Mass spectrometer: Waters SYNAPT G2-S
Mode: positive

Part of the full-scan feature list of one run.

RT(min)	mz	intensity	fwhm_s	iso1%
10.53	759.468	2.1e3	24	-
10.53	685.429	2.1e3	34	-
10.53	780.109	2.0e3	58	-
10.53	778.292	2.0e3	33	-
10.53	771.318	1.8e3	46	-
10.53	834.033	1.8e3	41	-
10.59	797.318	2.2e3	51	-
10.59	769.994	2.0e3	41	-
10.59	730.451	2.0e3	38	-
10.59	670.421	1.8e3	45	-
10.59	764.676	1.8e3	34	-
10.65	715.448	2.2e3	45	-
10.65	817.506	2.0e3	34	-
10.65	688.436	1.9e3	21	-
10.65	723.479	1.9e3	25	-
10.65	778.094	1.9e3	29	-
10.65	761.316	1.7e3	37	-
10.65	826.024	1.6e3	41	-
10.73	780.312	2.0e3	45	-
10.73	692.261	2.0e3	41	-
10.73	725.479	1.8e3	29	-
10.73	769.692	1.8e3	29	-
10.79	774.102	1.9e3	17	-
10.79	730.479	1.8e3	33	-
10.87	750.298	2.0e3	29	-
10.93	768.590	2.0e3	24	-
10.93	773.004	1.7e3	29	-
11.07	735.486	1.9e3	73	-
11.07	794.719	1.7e3	20	-
11.07	766.291	1.7e3	25	-
11.07	782.518	1.6e3	53	-
11.13	777.308	2.0e3	29	-
11.13	766.986	2.0e3	29	-
11.13	756.485	1.9e3	41	-
11.13	761.277	1.9e3	17	-
11.13	765.302	1.8e3	71	-
11.13	734.663	1.8e3	37	-
11.13	794.525	1.8e3	41	-
11.13	828.121	1.5e3	29	-
11.13	769.094	1.4e3	25	-
